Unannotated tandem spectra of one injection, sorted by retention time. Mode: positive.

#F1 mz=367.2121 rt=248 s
| m/z | rel. int. |
|---|---|
| 85.0274 | 15 |
| 86.0970 | 22 |
| 119.0849 | 17 |
| 123.0816 | 20 |
| 126.0896 | 16 |
| 155.0829 | 21 |
| 158.1010 | 20 |
| 179.0751 | 22 |
| 180.1008 | 20 |
| 193.1177 | 15 |
| 197.1126 | 16 |
| 209.0606 | 18 |
| 215.2602 | 16 |
| 263.0599 | 20 |
| 265.0813 | 15 |
| 267.1789 | 28 |
| 270.0948 | 16 |
| 277.1728 | 16 |
| 281.1700 | 18 |
| 285.1311 | 19 |
| 285.1868 | 54 |
| 286.0938 | 20 |
| 298.1748 | 35 |
| 301.1729 | 28 |
| 303.1530 | 18 |
| 305.2042 | 20 |
| 314.1808 | 21 |
| 321.2039 | 21 |
| 331.1925 | 18 |
| 347.1933 | 16 |
| 349.1943 | 42 |
| 358.1519 | 17 |
| 359.8181 | 19 |
| 365.1963 | 53 |
| 365.3143 | 28 |
| 367.2151 | 100 |

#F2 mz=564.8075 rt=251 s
| m/z | rel. int. |
|---|---|
| 86.0945 | 18 |
| 120.0803 | 57 |
| 130.0669 | 7 |
| 147.1145 | 9 |
| 159.0909 | 15 |
| 177.1037 | 13 |
| 197.1363 | 10 |
| 205.0973 | 10 |
| 211.1101 | 8 |
| 215.1359 | 9 |
| 233.1630 | 23 |
| 251.1031 | 9 |
| 261.1555 | 24 |
| 263.1418 | 7 |
| 298.1362 | 8 |
| 305.1633 | 8 |
| 310.1513 | 7 |
| 318.1775 | 10 |
| 326.1784 | 9 |
| 371.1863 | 10 |
| 407.2526 | 14 |
| 427.3031 | 8 |
| 430.7158 | 7 |
| 437.2579 | 7 |
| 463.1949 | 9 |
| 536.5334 | 7 |
| 548.3462 | 7 |
| 548.7349 | 11 |
| 557.4651 | 9 |
| 561.2979 | 8 |
| 562.3119 | 20 |
| 563.0064 | 7 |
| 563.3074 | 13 |
| 564.8122 | 100 |

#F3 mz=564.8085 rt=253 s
| m/z | rel. int. |
|---|---|
| 84.0468 | 11 |
| 86.0955 | 18 |
| 120.0794 | 100 |
| 121.0857 | 10 |
| 130.0845 | 10 |
| 135.0275 | 10 |
| 147.1147 | 22 |
| 177.1015 | 11 |
| 185.0887 | 12 |
| 217.1327 | 15 |
| 229.1484 | 12 |
| 233.1634 | 43 |
| 234.1678 | 11 |
| 242.1505 | 13 |
| 249.1251 | 16 |
| 256.0719 | 12 |
| 261.1591 | 45 |
| 273.1585 | 11 |
| 289.1516 | 16 |
| 291.0949 | 10 |
| 321.2186 | 14 |
| 334.1482 | 17 |
| 397.1974 | 10 |
| 406.1804 | 11 |
| 444.1551 | 12 |
| 445.2351 | 13 |
| 445.7119 | 10 |
| 457.7465 | 11 |
| 479.2403 | 15 |
| 488.9466 | 10 |
| 492.8100 | 11 |
| 496.6717 | 11 |
| 530.9331 | 11 |
| 562.3009 | 25 |
| 563.3032 | 22 |
| 564.8048 | 98 |

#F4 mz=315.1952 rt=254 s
| m/z | rel. int. |
|---|---|
| 107.0874 | 12 |
| 129.0634 | 13 |
| 131.0847 | 10 |
| 145.1021 | 26 |
| 147.1191 | 18 |
| 148.0830 | 12 |
| 157.0967 | 20 |
| 167.0842 | 12 |
| 168.0945 | 13 |
| 169.1003 | 17 |
| 175.1118 | 28 |
| 183.1186 | 15 |
| 195.1194 | 32 |
| 197.0999 | 13 |
| 197.1345 | 19 |
| 209.1343 | 18 |
| 211.1071 | 19 |
| 221.1283 | 22 |
| 223.1307 | 16 |
| 225.1208 | 16 |
| 247.1371 | 12 |
| 249.1590 | 14 |
| 251.1769 | 25 |
| 267.1752 | 100 |
| 268.1730 | 15 |
| 269.1925 | 84 |
| 270.1886 | 11 |
| 271.1725 | 11 |
| 271.2102 | 21 |
| 277.1371 | 14 |
| 279.1578 | 13 |
| 283.0198 | 12 |
| 295.1686 | 11 |
| 298.1347 | 11 |
| 313.1743 | 45 |
| 315.1930 | 89 |

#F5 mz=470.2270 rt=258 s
| m/z | rel. int. |
|---|---|
| 106.0624 | 4 |
| 115.0887 | 4 |
| 147.1156 | 4 |
| 159.1122 | 5 |
| 170.1257 | 4 |
| 179.0981 | 4 |
| 184.0955 | 5 |
| 187.1555 | 5 |
| 225.1060 | 4 |
| 235.1314 | 4 |
| 241.1347 | 4 |
| 266.1212 | 5 |
| 285.1326 | 4 |
| 303.1264 | 4 |
| 309.1208 | 6 |
| 313.0914 | 4 |
| 313.1181 | 4 |
| 315.3145 | 4 |
| 317.1578 | 6 |
| 344.2413 | 5 |
| 345.1433 | 100 |
| 346.1504 | 25 |
| 346.2713 | 4 |
| 351.0827 | 4 |
| 352.1392 | 4 |
| 359.0536 | 4 |
| 368.1644 | 4 |
| 406.2146 | 5 |
| 441.1910 | 4 |
| 449.1969 | 5 |
| 455.2498 | 4 |
| 458.7599 | 4 |
| 467.2449 | 5 |
| 468.2605 | 5 |
| 468.3035 | 12 |
| 470.2270 | 46 |

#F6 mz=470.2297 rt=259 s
| m/z | rel. int. |
|---|---|
| 109.1012 | 7 |
| 119.0826 | 4 |
| 132.1060 | 4 |
| 133.0648 | 4 |
| 142.0859 | 4 |
| 147.1143 | 5 |
| 170.0163 | 4 |
| 180.1011 | 5 |
| 199.1215 | 4 |
| 214.1152 | 4 |
| 239.0198 | 4 |
| 253.1932 | 4 |
| 255.1106 | 3 |
| 255.2135 | 3 |
| 270.1918 | 4 |
| 282.1299 | 4 |
| 284.1317 | 5 |
| 296.8477 | 3 |
| 297.1023 | 3 |
| 309.1093 | 3 |
| 309.1337 | 4 |
| 325.1484 | 4 |
| 326.2413 | 4 |
| 345.1437 | 100 |
| 346.1490 | 9 |
| 347.1531 | 6 |
| 349.7111 | 6 |
| 352.2394 | 4 |
| 360.1166 | 3 |
| 375.2320 | 5 |
| 449.9747 | 4 |
| 453.2545 | 5 |
| 467.1637 | 4 |
| 468.2123 | 7 |
| 468.3018 | 5 |
| 470.2235 | 26 |

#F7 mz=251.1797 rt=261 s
| m/z | rel. int. |
|---|---|
| 104.1044 | 11 |
| 120.0798 | 14 |
| 124.8651 | 6 |
| 146.0986 | 20 |
| 153.1315 | 14 |
| 166.0725 | 16 |
| 167.0843 | 49 |
| 168.0901 | 6 |
| 173.0935 | 15 |
| 175.0300 | 12 |
| 178.0833 | 27 |
| 179.0940 | 7 |
| 181.1061 | 29 |
| 187.1087 | 14 |
| 191.0531 | 11 |
| 193.1036 | 8 |
| 194.1183 | 18 |
| 196.1318 | 15 |
| 200.1458 | 12 |
| 201.1001 | 10 |
| 206.0813 | 17 |
| 208.1275 | 33 |
| 209.1304 | 100 |
| 213.0822 | 5 |
| 214.1183 | 14 |
| 215.2682 | 5 |
| 219.7818 | 18 |
| 221.1274 | 11 |
| 226.9425 | 7 |
| 231.0694 | 8 |
| 236.1494 | 12 |
| 247.1471 | 11 |
| 251.1797 | 70 |

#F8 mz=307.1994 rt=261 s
| m/z | rel. int. |
|---|---|
| 81.0682 | 12 |
| 117.0686 | 13 |
| 122.0980 | 29 |
| 133.0681 | 15 |
| 137.1355 | 17 |
| 152.0663 | 11 |
| 157.0587 | 12 |
| 164.1027 | 11 |
| 173.1166 | 11 |
| 179.0585 | 14 |
| 180.1021 | 34 |
| 182.0636 | 11 |
| 182.1175 | 100 |
| 187.1113 | 10 |
| 215.1664 | 14 |
| 220.1281 | 17 |
| 228.1600 | 14 |
| 232.9165 | 15 |
| 234.1276 | 20 |
| 246.1380 | 15 |
| 247.1520 | 16 |
| 247.1790 | 23 |
| 248.1831 | 11 |
| 253.1765 | 11 |
| 261.1844 | 26 |
| 273.1882 | 13 |
| 275.1349 | 13 |
| 278.1089 | 12 |
| 285.1074 | 16 |
| 291.1302 | 17 |
| 291.2326 | 10 |
| 292.2181 | 10 |
| 305.1390 | 34 |
| 305.2108 | 30 |
| 305.2560 | 14 |
| 307.1981 | 55 |

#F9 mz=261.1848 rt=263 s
| m/z | rel. int. |
|---|---|
| 95.0837 | 12 |
| 135.1159 | 17 |
| 145.1080 | 7 |
| 153.8549 | 6 |
| 157.0983 | 8 |
| 159.1115 | 6 |
| 160.1190 | 8 |
| 163.1106 | 14 |
| 164.1197 | 9 |
| 167.0216 | 12 |
| 176.9965 | 7 |
| 179.1067 | 7 |
| 185.1337 | 5 |
| 186.9434 | 12 |
| 193.0281 | 7 |
| 193.1160 | 9 |
| 197.1367 | 10 |
| 200.0741 | 7 |
| 201.1588 | 7 |
| 211.0786 | 11 |
| 214.1697 | 12 |
| 215.1702 | 16 |
| 225.0755 | 7 |
| 233.0968 | 11 |
| 241.0782 | 7 |
| 248.0987 | 14 |
| 249.1014 | 14 |
| 255.1394 | 11 |
| 259.1534 | 10 |
| 261.1887 | 100 |

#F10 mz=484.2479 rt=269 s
| m/z | rel. int. |
|---|---|
| 121.0642 | 10 |
| 132.1002 | 20 |
| 137.0953 | 10 |
| 138.0646 | 11 |
| 145.1081 | 10 |
| 189.1215 | 10 |
| 197.0485 | 10 |
| 224.1539 | 10 |
| 227.1478 | 11 |
| 233.1470 | 11 |
| 255.1410 | 9 |
| 293.2254 | 14 |
| 303.1674 | 10 |
| 331.1736 | 9 |
| 343.2347 | 9 |
| 351.2437 | 16 |
| 352.2330 | 14 |
| 359.1605 | 100 |
| 369.2408 | 24 |
| 370.2397 | 14 |
| 371.2625 | 18 |
| 377.1752 | 10 |
| 380.1737 | 11 |
| 389.2740 | 24 |
| 407.2436 | 11 |
| 452.1900 | 9 |
| 465.2960 | 9 |
| 469.2228 | 20 |
| 469.2653 | 9 |
| 476.2667 | 14 |
| 481.2688 | 21 |
| 481.3195 | 22 |
| 481.4139 | 10 |
| 482.2308 | 27 |
| 482.3143 | 10 |
| 484.2442 | 82 |

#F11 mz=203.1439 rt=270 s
| m/z | rel. int. |
|---|---|
| 84.0801 | 8 |
| 138.0543 | 14 |
| 141.9578 | 10 |
| 143.0813 | 22 |
| 144.0562 | 10 |
| 145.1032 | 8 |
| 155.0555 | 8 |
| 158.9905 | 8 |
| 160.0497 | 15 |
| 161.0967 | 12 |
| 175.1013 | 16 |
| 176.8028 | 8 |
| 180.9804 | 12 |
| 185.1280 | 25 |
| 200.0734 | 16 |
| 203.1447 | 100 |

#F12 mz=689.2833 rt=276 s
| m/z | rel. int. |
|---|---|
| 110.0653 | 5 |
| 136.0744 | 4 |
| 163.0600 | 5 |
| 164.0641 | 6 |
| 180.1019 | 44 |
| 181.1038 | 12 |
| 183.1022 | 5 |
| 186.1221 | 5 |
| 197.1361 | 5 |
| 211.1394 | 5 |
| 235.1032 | 5 |
| 240.1252 | 11 |
| 247.0794 | 6 |
| 299.1383 | 100 |
| 300.1419 | 20 |
| 303.1670 | 8 |
| 305.1874 | 4 |
| 337.1515 | 4 |
| 373.1275 | 5 |
| 397.1079 | 31 |
| 398.1221 | 11 |
| 401.1670 | 5 |
| 465.2264 | 6 |
| 500.2783 | 5 |
| 514.2320 | 4 |
| 564.3057 | 6 |
| 589.3022 | 14 |
| 590.2519 | 4 |
| 591.3167 | 29 |
| 592.3140 | 7 |
| 593.3062 | 5 |
| 593.3391 | 5 |
| 625.7317 | 6 |
| 671.2657 | 4 |
| 687.2562 | 13 |
| 687.3773 | 5 |

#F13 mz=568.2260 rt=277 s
| m/z | rel. int. |
|---|---|
| 189.8872 | 3 |
| 262.1651 | 2 |
| 355.2658 | 6 |
| 356.2693 | 3 |
| 373.2691 | 2 |
| 391.1968 | 5 |
| 393.2098 | 17 |
| 394.2112 | 4 |
| 411.2209 | 44 |
| 412.2250 | 5 |
| 427.2167 | 4 |
| 429.1890 | 2 |
| 429.2305 | 41 |
| 430.2334 | 9 |
| 447.2398 | 19 |
| 448.2480 | 11 |
| 465.2502 | 8 |
| 491.1254 | 3 |
| 491.1794 | 3 |
| 509.1947 | 9 |
| 527.1245 | 4 |
| 527.1993 | 65 |
| 528.1976 | 13 |
| 529.2011 | 4 |
| 543.1941 | 9 |
| 545.2084 | 100 |
| 546.2123 | 29 |
| 547.2092 | 6 |
| 563.2137 | 5 |
| 568.2210 | 5 |

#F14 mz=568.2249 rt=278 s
| m/z | rel. int. |
|---|---|
| 159.1165 | 2 |
| 345.1179 | 3 |
| 355.2405 | 2 |
| 373.2705 | 4 |
| 374.2945 | 2 |
| 393.2097 | 21 |
| 394.2094 | 2 |
| 409.2012 | 3 |
| 411.2192 | 46 |
| 412.1606 | 2 |
| 412.2276 | 16 |
| 413.2267 | 3 |
| 427.2190 | 2 |
| 429.2355 | 28 |
| 430.2332 | 5 |
| 431.2348 | 4 |
| 447.2446 | 12 |
| 448.2115 | 2 |
| 448.2484 | 7 |
| 451.2409 | 2 |
| 465.2481 | 12 |
| 466.2550 | 2 |
| 491.1713 | 7 |
| 509.1848 | 5 |
| 510.1861 | 2 |
| 520.8211 | 2 |
| 527.1992 | 63 |
| 528.1987 | 11 |
| 529.1954 | 3 |
| 530.2019 | 3 |
| 545.2079 | 100 |
| 546.2147 | 15 |
| 547.2078 | 9 |
| 564.2086 | 2 |

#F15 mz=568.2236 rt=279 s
| m/z | rel. int. |
|---|---|
| 293.1692 | 2 |
| 355.2629 | 5 |
| 373.2719 | 2 |
| 393.2114 | 22 |
| 394.2193 | 6 |
| 411.1700 | 2 |
| 411.2197 | 37 |
| 412.2238 | 5 |
| 413.2308 | 3 |
| 429.2295 | 27 |
| 430.2274 | 5 |
| 447.2405 | 27 |
| 448.2409 | 4 |
| 465.2507 | 9 |
| 491.1795 | 4 |
| 509.1868 | 10 |
| 527.1984 | 62 |
| 528.1998 | 11 |
| 529.1951 | 5 |
| 545.2080 | 100 |
| 546.2103 | 20 |
| 547.2079 | 9 |

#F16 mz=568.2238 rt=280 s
| m/z | rel. int. |
|---|---|
| 303.1714 | 3 |
| 319.2438 | 2 |
| 355.2748 | 2 |
| 373.2745 | 3 |
| 391.1907 | 2 |
| 393.2088 | 17 |
| 394.2108 | 5 |
| 411.2226 | 36 |
| 412.2243 | 7 |
| 413.2292 | 3 |
| 429.2297 | 27 |
| 430.2319 | 7 |
| 447.2428 | 29 |
| 448.2454 | 6 |
| 465.2486 | 7 |
| 509.1809 | 5 |
| 527.1995 | 69 |
| 528.1979 | 13 |
| 529.1979 | 3 |
| 543.2017 | 3 |
| 545.1121 | 2 |
| 545.2092 | 100 |
| 546.2115 | 22 |
| 547.2103 | 10 |

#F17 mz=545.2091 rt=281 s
| m/z | rel. int. |
|---|---|
| 141.0629 | 7 |
| 184.1239 | 6 |
| 185.0939 | 6 |
| 223.0945 | 6 |
| 243.1232 | 6 |
| 254.2051 | 9 |
| 303.1698 | 6 |
| 355.2638 | 39 |
| 373.2661 | 7 |
| 374.1729 | 6 |
| 374.2801 | 7 |
| 375.1572 | 7 |
| 393.2074 | 19 |
| 393.2734 | 10 |
| 394.2125 | 8 |
| 411.2216 | 58 |
| 412.2254 | 12 |
| 413.2198 | 9 |
| 427.9380 | 6 |
| 429.2347 | 22 |
| 429.3046 | 7 |
| 430.2296 | 6 |
| 434.2521 | 7 |
| 444.1174 | 6 |
| 447.2380 | 29 |
| 448.2502 | 6 |
| 465.2603 | 18 |
| 466.9283 | 6 |
| 474.3355 | 6 |
| 509.1826 | 8 |
| 527.2021 | 59 |
| 528.1953 | 22 |
| 542.1730 | 6 |
| 543.1726 | 26 |
| 543.6467 | 6 |
| 545.2090 | 100 |

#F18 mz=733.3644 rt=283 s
| m/z | rel. int. |
|---|---|
| 121.0658 | 8 |
| 151.0757 | 13 |
| 243.1027 | 5 |
| 245.1170 | 100 |
| 246.1224 | 20 |
| 247.1209 | 4 |
| 355.2651 | 15 |
| 356.2682 | 5 |
| 373.2751 | 19 |
| 374.2797 | 7 |
| 391.2859 | 2 |

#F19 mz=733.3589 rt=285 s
| m/z | rel. int. |
|---|---|
| 121.0657 | 9 |
| 149.0586 | 7 |
| 151.0753 | 11 |
| 166.0861 | 2 |
| 182.0764 | 2 |
| 198.1049 | 2 |
| 222.1594 | 2 |
| 227.1877 | 2 |
| 228.2871 | 3 |
| 243.1021 | 100 |
| 244.1078 | 21 |
| 245.1176 | 56 |
| 246.1185 | 6 |
| 307.1213 | 3 |
| 336.1620 | 2 |
| 341.2172 | 4 |
| 355.2627 | 19 |
| 356.2686 | 3 |
| 373.2724 | 16 |
| 374.2793 | 4 |
| 387.2471 | 2 |
| 413.2614 | 2 |
| 414.2762 | 4 |
| 461.1853 | 2 |
| 464.2129 | 3 |
| 478.2883 | 3 |
| 501.1866 | 2 |
| 553.2734 | 4 |
| 555.2033 | 2 |
| 569.9748 | 4 |
| 612.0895 | 3 |
| 618.2655 | 2 |
| 659.8555 | 2 |
| 681.3326 | 2 |
| 730.3795 | 3 |

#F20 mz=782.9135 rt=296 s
| m/z | rel. int. |
|---|---|
| 152.0878 | 7 |
| 162.0896 | 9 |
| 185.1292 | 7 |
| 187.1393 | 6 |
| 215.1394 | 33 |
| 247.1674 | 9 |
| 263.1391 | 100 |
| 264.1415 | 13 |
| 297.1759 | 6 |
| 328.2270 | 7 |
| 334.1647 | 9 |
| 334.7370 | 6 |
| 344.1982 | 7 |
| 385.1525 | 8 |
| 399.2580 | 18 |
| 401.2632 | 6 |
| 403.2081 | 7 |
| 417.1829 | 6 |
| 439.1448 | 8 |
| 447.2228 | 8 |
| 471.1848 | 7 |
| 492.2219 | 6 |
| 512.3699 | 7 |
| 513.3300 | 9 |
| 528.2078 | 11 |
| 543.2997 | 6 |
| 581.8284 | 6 |
| 599.3025 | 8 |
| 619.2610 | 7 |
| 623.6686 | 7 |
| 651.8514 | 8 |
| 652.3036 | 6 |
| 729.3376 | 7 |
| 754.3558 | 7 |
| 775.3760 | 7 |
| 782.9164 | 13 |

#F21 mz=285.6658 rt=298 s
| m/z | rel. int. |
|---|---|
| 93.0733 | 9 |
| 109.1009 | 15 |
| 119.0857 | 10 |
| 142.0750 | 9 |
| 155.0779 | 9 |
| 160.1282 | 10 |
| 172.0816 | 9 |
| 178.0989 | 15 |
| 187.1074 | 9 |
| 190.0827 | 12 |
| 193.1117 | 12 |
| 196.0958 | 16 |
| 197.1040 | 12 |
| 199.1025 | 15 |
| 203.1051 | 9 |
| 206.1158 | 21 |
| 215.1227 | 19 |
| 221.1607 | 13 |
| 224.1251 | 100 |
| 226.2383 | 9 |
| 233.1329 | 58 |
| 236.1428 | 10 |
| 242.1350 | 29 |
| 245.1408 | 23 |
| 247.1217 | 13 |
| 251.1414 | 59 |
| 254.1491 | 17 |
| 260.1467 | 71 |
| 261.1508 | 17 |
| 262.7636 | 10 |
| 263.1520 | 30 |
| 267.1375 | 9 |
| 269.1572 | 11 |
| 272.1586 | 73 |
| 274.1617 | 16 |
| 281.1597 | 13 |

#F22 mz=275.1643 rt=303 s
| m/z | rel. int. |
|---|---|
| 108.9964 | 5 |
| 109.0635 | 12 |
| 121.0991 | 6 |
| 134.0675 | 5 |
| 142.0780 | 6 |
| 143.0703 | 6 |
| 145.0717 | 5 |
| 147.0770 | 14 |
| 158.0976 | 6 |
| 161.1279 | 5 |
| 170.0764 | 5 |
| 173.0975 | 10 |
| 174.1035 | 5 |
| 181.0830 | 5 |
| 197.1559 | 9 |
| 199.1073 | 8 |
| 206.1237 | 9 |
| 211.1416 | 5 |
| 212.0701 | 5 |
| 215.1134 | 7 |
| 224.1232 | 15 |
| 225.0830 | 5 |
| 226.1181 | 5 |
| 229.1580 | 11 |
| 230.1725 | 5 |
| 233.1330 | 11 |
| 235.1254 | 7 |
| 242.1396 | 9 |
| 251.1381 | 11 |
| 256.1985 | 5 |
| 258.1526 | 5 |
| 260.1512 | 8 |
| 263.1595 | 7 |
| 266.9885 | 7 |
| 269.1451 | 11 |
| 275.1614 | 100 |

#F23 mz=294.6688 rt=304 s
| m/z | rel. int. |
|---|---|
| 94.0408 | 65 |
| 105.0692 | 65 |
| 107.0871 | 70 |
| 113.9613 | 67 |
| 121.1009 | 54 |
| 130.0759 | 48 |
| 135.1177 | 76 |
| 142.9867 | 48 |
| 145.0975 | 67 |
| 149.0210 | 50 |
| 163.0784 | 59 |
| 174.1348 | 48 |
| 176.1008 | 70 |
| 187.1572 | 78 |
| 191.1158 | 98 |
| 194.0818 | 78 |
| 195.1148 | 57 |
| 196.0681 | 61 |
| 202.0119 | 80 |
| 203.1179 | 70 |
| 207.0370 | 61 |
| 209.1609 | 48 |
| 214.0997 | 61 |
| 221.1509 | 54 |
| 225.0847 | 50 |
| 229.1199 | 57 |
| 232.1292 | 70 |
| 233.1093 | 50 |
| 237.0489 | 50 |
| 237.1638 | 48 |
| 245.1170 | 74 |
| 259.2438 | 46 |
| 264.1310 | 52 |
| 273.1518 | 100 |
| 275.1518 | 83 |
| 277.2032 | 52 |

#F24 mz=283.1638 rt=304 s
| m/z | rel. int. |
|---|---|
| 79.0544 | 19 |
| 108.0520 | 26 |
| 109.0979 | 14 |
| 111.1243 | 26 |
| 139.1143 | 21 |
| 147.0444 | 15 |
| 147.1168 | 17 |
| 161.1282 | 14 |
| 171.1144 | 18 |
| 175.0348 | 15 |
| 183.0356 | 20 |
| 206.1119 | 15 |
| 215.1209 | 14 |
| 216.1264 | 14 |
| 221.0763 | 29 |
| 221.1500 | 16 |
| 224.1206 | 63 |
| 225.0290 | 17 |
| 225.1295 | 17 |
| 233.1290 | 54 |
| 235.1993 | 14 |
| 240.1149 | 19 |
| 242.1402 | 37 |
| 251.1344 | 27 |
| 253.1110 | 15 |
| 255.0813 | 15 |
| 257.1882 | 15 |
| 259.9938 | 23 |
| 260.1454 | 100 |
| 262.8732 | 21 |
| 263.1496 | 37 |
| 267.0752 | 21 |
| 269.1020 | 17 |
| 274.1578 | 32 |
| 281.1727 | 15 |

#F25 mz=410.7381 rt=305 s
| m/z | rel. int. |
|---|---|
| 83.0846 | 9 |
| 116.0605 | 12 |
| 135.1139 | 12 |
| 177.1166 | 10 |
| 189.1288 | 15 |
| 224.1276 | 10 |
| 226.0969 | 10 |
| 237.1667 | 10 |
| 241.1683 | 10 |
| 251.1787 | 14 |
| 252.1494 | 10 |
| 253.1877 | 11 |
| 291.1116 | 16 |
| 296.0209 | 13 |
| 296.2376 | 9 |
| 299.2027 | 12 |
| 315.1743 | 14 |
| 327.1658 | 17 |
| 342.6938 | 10 |
| 355.2714 | 14 |
| 364.7303 | 12 |
| 371.1471 | 11 |
| 371.1905 | 12 |
| 372.2202 | 30 |
| 372.2535 | 21 |
| 373.2724 | 21 |
| 379.1235 | 11 |
| 379.6845 | 11 |
| 381.2198 | 16 |
| 389.2189 | 11 |
| 390.2253 | 100 |
| 390.6864 | 9 |
| 390.7254 | 38 |
| 391.2202 | 15 |
| 399.2301 | 38 |
| 399.7268 | 13 |

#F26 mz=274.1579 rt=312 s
| m/z | rel. int. |
|---|---|
| 81.0733 | 31 |
| 85.0622 | 37 |
| 86.0973 | 21 |
| 99.0806 | 21 |
| 134.0747 | 23 |
| 137.0271 | 21 |
| 137.0631 | 28 |
| 142.0741 | 24 |
| 154.0509 | 32 |
| 157.1035 | 28 |
| 163.1151 | 27 |
| 176.0737 | 23 |
| 176.1190 | 29 |
| 185.0518 | 35 |
| 199.1542 | 31 |
| 218.1196 | 21 |
| 222.0932 | 29 |
| 224.1219 | 100 |
| 225.1291 | 28 |
| 225.1635 | 30 |
| 227.1315 | 23 |
| 233.1256 | 29 |
| 237.1499 | 22 |
| 241.1150 | 21 |
| 242.1387 | 48 |
| 254.1480 | 47 |
| 260.1451 | 64 |
| 263.0303 | 21 |
| 263.0876 | 40 |
| 263.1529 | 88 |
| 265.9735 | 24 |
| 272.1515 | 79 |

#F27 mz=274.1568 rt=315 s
| m/z | rel. int. |
|---|---|
| 93.0728 | 40 |
| 106.0741 | 39 |
| 113.9655 | 60 |
| 142.0781 | 35 |
| 156.0671 | 41 |
| 159.1158 | 35 |
| 161.1325 | 28 |
| 163.0807 | 35 |
| 165.0711 | 26 |
| 167.0358 | 27 |
| 169.0386 | 27 |
| 176.0952 | 39 |
| 191.0828 | 25 |
| 197.1131 | 38 |
| 200.1112 | 81 |
| 200.1636 | 28 |
| 214.0984 | 37 |
| 216.1198 | 37 |
| 224.0994 | 48 |
| 224.1258 | 77 |
| 232.1042 | 29 |
| 233.1333 | 98 |
| 235.0677 | 31 |
| 249.1645 | 28 |
| 251.3111 | 39 |
| 254.1486 | 26 |
| 254.2023 | 44 |
| 260.1476 | 57 |
| 263.1547 | 100 |
| 272.1551 | 98 |

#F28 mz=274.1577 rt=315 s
| m/z | rel. int. |
|---|---|
| 108.9939 | 21 |
| 111.9673 | 14 |
| 116.0050 | 15 |
| 147.1113 | 21 |
| 151.0785 | 24 |
| 162.1331 | 14 |
| 170.9979 | 14 |
| 171.0396 | 16 |
| 172.0847 | 18 |
| 177.1006 | 28 |
| 179.0188 | 15 |
| 189.0582 | 16 |
| 194.1029 | 21 |
| 195.0483 | 20 |
| 195.1257 | 15 |
| 196.0882 | 21 |
| 200.0741 | 25 |
| 213.0841 | 21 |
| 215.1471 | 19 |
| 221.0908 | 28 |
| 224.1227 | 100 |
| 231.2180 | 14 |
| 233.1001 | 23 |
| 233.1322 | 66 |
| 242.1356 | 45 |
| 243.1260 | 16 |
| 246.1415 | 21 |
| 251.1423 | 16 |
| 256.1694 | 19 |
| 261.1427 | 18 |
| 266.1731 | 24 |
| 271.1237 | 20 |
| 272.1559 | 15 |

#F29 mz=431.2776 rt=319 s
| m/z | rel. int. |
|---|---|
| 84.0800 | 7 |
| 85.0633 | 7 |
| 125.0971 | 8 |
| 127.0381 | 6 |
| 129.1028 | 6 |
| 142.0920 | 8 |
| 155.0543 | 6 |
| 172.0331 | 11 |
| 176.1165 | 6 |
| 181.1188 | 6 |
| 189.1281 | 7 |
| 198.0754 | 8 |
| 210.0504 | 7 |
| 241.1952 | 12 |
| 269.1855 | 7 |
| 278.2146 | 6 |
| 295.1143 | 11 |
| 295.2389 | 8 |
| 303.1835 | 7 |
| 327.0656 | 7 |
| 327.1001 | 8 |
| 359.2567 | 10 |
| 360.2466 | 12 |
| 380.7249 | 7 |
| 383.3092 | 7 |
| 387.2521 | 7 |
| 390.1686 | 7 |
| 391.2111 | 7 |
| 393.2711 | 18 |
| 397.3119 | 8 |
| 400.1190 | 6 |
| 400.2270 | 9 |
| 413.2883 | 10 |
| 429.2614 | 65 |
| 429.3210 | 7 |
| 431.2757 | 100 |

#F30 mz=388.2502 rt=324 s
| m/z | rel. int. |
|---|---|
| 93.0670 | 34 |
| 107.0851 | 15 |
| 109.1007 | 23 |
| 132.0909 | 15 |
| 134.1017 | 12 |
| 135.1165 | 31 |
| 144.0947 | 13 |
| 145.0998 | 16 |
| 159.1201 | 28 |
| 161.1317 | 34 |
| 162.1337 | 14 |
| 163.1146 | 22 |
| 177.1248 | 15 |
| 186.1464 | 13 |
| 192.1413 | 12 |
| 193.1075 | 19 |
| 207.1365 | 20 |
| 227.1413 | 13 |
| 235.1714 | 17 |
| 247.1769 | 15 |
| 251.1438 | 13 |
| 313.2521 | 13 |
| 335.1838 | 23 |
| 337.2546 | 26 |
| 353.2442 | 80 |
| 355.2617 | 98 |
| 371.2224 | 26 |
| 371.2607 | 68 |
| 372.2213 | 13 |
| 372.2577 | 42 |
| 373.2807 | 100 |
| 374.2770 | 18 |
| 385.6550 | 15 |
| 386.1697 | 14 |
| 386.1932 | 17 |
| 388.2560 | 45 |

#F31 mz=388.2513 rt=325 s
| m/z | rel. int. |
|---|---|
| 101.0616 | 13 |
| 130.0756 | 19 |
| 133.0995 | 28 |
| 145.0990 | 16 |
| 147.1144 | 13 |
| 157.1038 | 16 |
| 159.1122 | 21 |
| 161.0965 | 15 |
| 169.0956 | 11 |
| 177.1342 | 11 |
| 181.1217 | 38 |
| 193.1210 | 19 |
| 195.1385 | 14 |
| 199.1454 | 12 |
| 205.1253 | 11 |
| 215.1261 | 12 |
| 265.2059 | 11 |
| 270.0684 | 13 |
| 275.2075 | 20 |
| 293.2124 | 17 |
| 320.1171 | 14 |
| 322.1690 | 12 |
| 325.2563 | 16 |
| 328.1667 | 11 |
| 333.2328 | 11 |
| 348.8957 | 12 |
| 353.2450 | 31 |
| 355.2606 | 100 |
| 359.1919 | 12 |
| 368.2758 | 20 |
| 369.2206 | 17 |
| 371.2220 | 22 |
| 371.2600 | 61 |
| 372.2569 | 21 |
| 373.2745 | 57 |
| 388.2513 | 22 |

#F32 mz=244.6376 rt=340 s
| m/z | rel. int. |
|---|---|
| 131.0029 | 13 |
| 157.0364 | 12 |
| 161.0712 | 8 |
| 161.1101 | 8 |
| 169.0684 | 5 |
| 171.0887 | 9 |
| 175.0726 | 8 |
| 178.0890 | 13 |
| 183.0375 | 8 |
| 189.1393 | 10 |
| 192.1189 | 13 |
| 192.9116 | 9 |
| 203.0959 | 10 |
| 206.1158 | 14 |
| 213.0840 | 10 |
| 215.1198 | 28 |
| 217.0919 | 8 |
| 224.1241 | 36 |
| 225.1610 | 8 |
| 226.1689 | 8 |
| 227.0728 | 9 |
| 233.1302 | 72 |
| 234.0929 | 12 |
| 239.9868 | 5 |
| 242.1344 | 100 |

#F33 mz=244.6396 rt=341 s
| m/z | rel. int. |
|---|---|
| 133.1000 | 8 |
| 135.1163 | 10 |
| 152.0695 | 16 |
| 157.0995 | 9 |
| 159.1182 | 11 |
| 169.1033 | 14 |
| 171.0824 | 12 |
| 172.0829 | 13 |
| 178.0895 | 6 |
| 187.0446 | 10 |
| 215.1456 | 18 |
| 217.0713 | 10 |
| 219.9734 | 5 |
| 222.0988 | 13 |
| 224.1284 | 40 |
| 228.0934 | 12 |
| 233.1303 | 51 |
| 242.1359 | 100 |

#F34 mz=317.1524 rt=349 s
| m/z | rel. int. |
|---|---|
| 95.0858 | 6 |
| 109.0998 | 6 |
| 123.1189 | 6 |
| 134.0990 | 13 |
| 138.0875 | 10 |
| 151.0231 | 6 |
| 152.0759 | 6 |
| 154.9358 | 6 |
| 166.0871 | 7 |
| 180.1022 | 100 |
| 181.1018 | 15 |
| 187.1475 | 9 |
| 197.1354 | 6 |
| 199.1090 | 6 |
| 203.1114 | 7 |
| 204.0517 | 8 |
| 205.0424 | 12 |
| 208.1190 | 6 |
| 220.1057 | 7 |
| 222.0512 | 15 |
| 240.0592 | 8 |
| 241.0728 | 6 |
| 245.1475 | 6 |
| 254.1743 | 6 |
| 255.2013 | 8 |
| 257.1866 | 6 |
| 258.0645 | 13 |
| 273.2185 | 10 |
| 278.1519 | 6 |
| 281.1021 | 8 |
| 287.1557 | 6 |
| 297.2073 | 7 |
| 301.2180 | 8 |
| 303.1736 | 19 |
| 315.1972 | 14 |
| 317.1479 | 23 |

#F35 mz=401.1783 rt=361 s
| m/z | rel. int. |
|---|---|
| 85.0494 | 7 |
| 102.9644 | 5 |
| 117.0709 | 6 |
| 118.0741 | 5 |
| 120.0652 | 5 |
| 121.1015 | 6 |
| 137.0947 | 5 |
| 141.0904 | 6 |
| 147.1019 | 5 |
| 165.1271 | 6 |
| 177.0709 | 6 |
| 203.1061 | 5 |
| 207.1051 | 5 |
| 227.0227 | 5 |
| 227.1446 | 6 |
| 239.1817 | 6 |
| 248.2007 | 5 |
| 253.1060 | 5 |
| 259.0878 | 5 |
| 271.2087 | 5 |
| 279.1191 | 7 |
| 279.2352 | 10 |
| 309.2379 | 7 |
| 329.1616 | 6 |
| 329.2182 | 5 |
| 356.9074 | 7 |
| 357.2736 | 7 |
| 362.2151 | 8 |
| 363.2070 | 7 |
| 367.1644 | 8 |
| 384.2930 | 5 |
| 386.3025 | 5 |
| 399.2102 | 6 |
| 399.2585 | 5 |
| 399.3150 | 8 |
| 401.1804 | 100 |

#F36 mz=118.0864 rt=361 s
| m/z | rel. int. |
|---|---|
| 104.0200 | 12 |
| 118.0878 | 100 |

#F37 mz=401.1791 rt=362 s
| m/z | rel. int. |
|---|---|
| 81.0695 | 6 |
| 105.0685 | 7 |
| 107.0813 | 6 |
| 113.0967 | 6 |
| 133.1003 | 10 |
| 137.0413 | 6 |
| 145.0987 | 6 |
| 149.1330 | 8 |
| 155.0767 | 6 |
| 162.1167 | 6 |
| 163.1091 | 8 |
| 185.0512 | 8 |
| 187.1541 | 6 |
| 187.9680 | 7 |
| 188.0857 | 8 |
| 243.1024 | 7 |
| 243.2269 | 9 |
| 250.9778 | 6 |
| 253.1935 | 6 |
| 255.1608 | 8 |
| 255.2043 | 6 |
| 260.1710 | 6 |
| 263.1636 | 6 |
| 265.1827 | 8 |
| 278.2227 | 6 |
| 281.2270 | 6 |
| 298.1479 | 9 |
| 299.2042 | 6 |
| 311.1907 | 6 |
| 335.6844 | 7 |
| 367.1118 | 7 |
| 369.1048 | 8 |
| 381.2095 | 7 |
| 384.3408 | 7 |
| 391.1563 | 10 |
| 401.1777 | 100 |

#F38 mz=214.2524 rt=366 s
| m/z | rel. int. |
|---|---|
| 84.9601 | 13 |
| 125.9855 | 18 |
| 132.8844 | 5 |
| 190.9643 | 9 |
| 211.1311 | 9 |
| 214.2556 | 100 |

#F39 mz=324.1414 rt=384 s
| m/z | rel. int. |
|---|---|
| 91.0532 | 9 |
| 125.1268 | 14 |
| 133.0996 | 7 |
| 137.1355 | 12 |
| 138.1400 | 6 |
| 145.1006 | 10 |
| 153.1251 | 8 |
| 155.0352 | 24 |
| 173.0156 | 9 |
| 175.1457 | 7 |
| 191.9765 | 6 |
| 199.1811 | 12 |
| 208.1807 | 9 |
| 224.1474 | 10 |
| 226.1298 | 12 |
| 230.1174 | 15 |
| 240.0182 | 11 |
| 242.9113 | 7 |
| 251.0569 | 7 |
| 253.0802 | 7 |
| 254.0916 | 12 |
| 265.0775 | 7 |
| 266.1159 | 10 |
| 273.1105 | 11 |
| 275.0716 | 7 |
| 277.1436 | 21 |
| 277.1751 | 6 |
| 280.0948 | 8 |
| 288.2023 | 8 |
| 289.0786 | 6 |
| 300.6753 | 11 |
| 305.1443 | 17 |
| 305.2109 | 7 |
| 308.6645 | 10 |
| 322.1524 | 12 |
| 324.1389 | 100 |

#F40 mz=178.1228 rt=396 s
| m/z | rel. int. |
|---|---|
| 118.9416 | 6 |
| 119.0496 | 13 |
| 126.0226 | 8 |
| 137.0610 | 5 |
| 149.0136 | 18 |
| 178.1212 | 100 |

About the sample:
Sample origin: Mus musculus
Acquired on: maXis
Sample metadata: treatment: high-fat diet; antibiotics: none; genotype: Cd8a knockout; material: feces; strain: FVB; method: reverse phase C18, ESI positive, maXis Impact HD; health: FVB NASH driven HCC, CD8ko; time: 5 months; extract: ethanol-water (9:1)
Data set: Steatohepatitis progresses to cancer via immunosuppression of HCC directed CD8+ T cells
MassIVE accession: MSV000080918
